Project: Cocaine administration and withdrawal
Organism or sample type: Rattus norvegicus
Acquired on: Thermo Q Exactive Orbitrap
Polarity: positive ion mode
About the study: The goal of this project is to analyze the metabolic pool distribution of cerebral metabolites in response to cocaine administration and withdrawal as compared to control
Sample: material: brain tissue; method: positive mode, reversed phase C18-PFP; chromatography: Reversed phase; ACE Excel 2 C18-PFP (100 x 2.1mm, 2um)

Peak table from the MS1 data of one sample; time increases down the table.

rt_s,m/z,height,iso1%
164,557.8,4.6e4,-
164,152.2,4.4e4,-
164,577.6,4.1e4,-
164,724.3,4.0e4,-
164,527.4,3.7e4,53
164,667.3,3.5e4,-
164,782.1,2.9e4,-
164,721.5,2.8e4,-
164,865.8,1.1e5,-
164,716.4,9.8e4,45
164,573.3,7.5e4,-
164,543.3,5.7e4,-
164,407.3,4.5e4,-
164,841.7,4.2e4,-
164,907.5,4.1e4,-
164,892.5,3.9e4,78
164,737.2,3.8e4,-
164,720.0,3.5e4,-
164,646.5,3.2e4,-
164,867.1,3.1e4,-
164,706.4,3.1e4,-
164,715.4,3.1e4,-
164,918.8,3.0e4,-
164,544.1,6.5e4,-
164,457.3,5.2e4,-
164,663.0,4.1e4,-
164,694.1,4.0e4,-
164,672.0,3.9e4,-
164,165.1,3.7e4,-
164,865.2,3.3e4,-
164,565.0,3.0e4,58
165,823.9,8.0e4,-
165,814.9,5.4e4,42
165,841.1,3.9e4,63
165,692.4,3.8e4,-
165,537.0,3.5e4,-
165,510.3,3.2e4,-
165,682.4,3.0e4,-
165,238.1,1.3e5,21
165,660.2,1.2e5,57
165,149.1,1.2e5,-
165,824.2,7.1e4,-
165,396.7,6.5e4,-
165,815.4,6.3e4,36
165,622.0,3.9e4,-
165,240.2,3.9e4,-
165,302.2,3.4e4,-
165,334.2,3.3e4,37
165,332.1,3.3e4,-
165,673.6,3.2e4,-
166,652.7,9.8e4,-
166,323.2,4.6e4,-
166,622.5,4.6e4,-
166,531.3,4.0e4,-
166,518.4,3.3e4,-
166,791.9,3.1e4,-
166,161.0,1.2e5,-
166,178.0,1.1e5,-
166,594.5,6.6e4,41
166,538.5,6.5e4,-
166,790.1,3.8e4,-
166,212.9,3.6e4,-
166,745.7,3.6e4,-
166,743.2,3.6e4,-
166,597.3,3.5e4,-
166,553.8,3.1e4,-
166,649.1,3.0e4,-
166,624.8,2.8e4,-
167,493.5,1.0e5,-
167,739.3,1.0e5,-
167,619.7,8.0e4,-
167,563.7,1.3e5,26
167,986.0,1.3e5,35
167,751.2,6.7e4,-
167,602.1,5.3e4,-
167,741.3,3.7e4,-
167,784.2,3.5e4,-
167,714.4,5.7e4,-
167,451.1,5.0e4,-
167,429.1,4.6e4,-
167,752.8,4.2e4,-
167,603.1,4.1e4,-
167,604.5,3.6e4,-
167,818.9,3.5e4,-
167,630.1,3.4e4,-
168,882.2,7.3e4,37
168,545.7,7.1e4,-
168,371.2,5.4e4,41
168,600.7,4.8e4,-
168,803.3,4.1e4,-
168,869.4,3.3e4,-
168,727.1,9.7e4,-
168,665.4,7.3e4,-
168,727.8,6.4e4,-
168,574.5,5.4e4,37
168,340.3,4.4e4,-
168,750.8,4.0e4,-
168,873.7,3.5e4,-
168,341.3,3.2e4,-
168,668.9,3.0e4,-
168,499.3,3.0e4,44
168,758.2,2.8e4,-
168,402.2,2.8e4,-
168,808.7,1.1e5,-
168,768.3,8.2e4,-
168,665.0,8.1e4,53
168,522.0,7.0e4,29
168,610.3,4.9e4,-
168,524.5,4.4e4,-
168,495.1,4.3e4,-
168,904.7,3.5e4,-
168,762.5,3.4e4,-
168,394.0,3.3e4,-
168,555.6,2.8e4,-
169,605.5,1.2e5,-
169,454.3,8.4e4,21
169,673.0,8.1e4,-
169,699.0,7.6e4,-
169,733.3,6.5e4,51
169,636.7,5.7e4,-
169,524.0,5.2e4,-
169,512.0,4.0e4,-
169,533.7,3.9e4,-
169,872.8,3.7e4,-
169,982.8,3.4e4,-
169,315.3,3.2e4,-
169,590.8,3.2e4,-
169,897.0,3.0e4,-
169,339.3,7.8e4,-
169,195.2,7.7e4,-
169,636.2,6.8e4,-
169,333.1,3.9e4,-
169,276.2,3.4e4,-
169,950.3,3.3e4,-
169,694.4,3.3e4,-
170,709.6,7.7e4,42
170,399.2,7.1e4,-
170,271.2,6.7e4,30
170,440.5,6.6e4,-
170,880.9,4.0e4,-
170,907.3,3.5e4,-
170,537.8,3.0e4,-
170,813.0,3.0e4,-
170,774.7,2.8e4,-
170,751.7,7.7e4,-
170,769.5,4.5e4,-
170,526.9,3.6e4,-
170,476.9,3.5e4,-
170,484.7,3.3e4,-
171,594.1,6.8e4,-
171,538.4,4.6e4,-
171,397.1,3.5e4,-
171,868.2,3.5e4,-
171,405.4,3.4e4,-
171,520.8,3.1e4,-
171,508.2,1.2e5,-
171,651.4,1.1e5,-
171,717.3,6.5e4,-
171,624.0,4.6e4,-
171,235.5,4.3e4,-
171,606.4,3.9e4,-
171,696.7,2.9e4,-
171,792.6,1.2e5,-
171,546.8,1.1e5,30
171,728.7,9.2e4,-
171,445.2,8.0e4,22
171,456.6,5.4e4,-
171,437.7,3.9e4,-
171,693.3,3.8e4,-
171,241.1,3.3e4,-
171,640.7,3.2e4,-
171,609.4,3.2e4,-
171,705.0,3.2e4,-
171,616.1,3.0e4,-
171,702.8,2.9e4,-
171,837.1,2.8e4,-
171,278.2,2.8e4,-
172,646.2,8.2e4,-
172,595.0,6.5e4,-
172,314.2,5.3e4,-
172,692.4,4.1e4,-
172,659.5,3.6e4,-
172,688.6,3.5e4,-
172,888.2,3.1e4,-
172,500.6,1.2e5,-
172,760.6,1.2e5,-
172,456.8,7.8e4,-
172,587.0,3.1e4,-
173,789.0,1.3e5,-
173,468.6,1.1e5,31
173,627.9,9.2e4,-
173,617.1,6.1e4,52
173,678.0,5.0e4,-
173,501.2,3.9e4,-
173,509.2,3.8e4,-
173,833.4,3.6e4,-
173,691.6,3.1e4,-
173,695.8,3.0e4,-
173,666.7,1.0e5,-
173,669.6,9.7e4,-
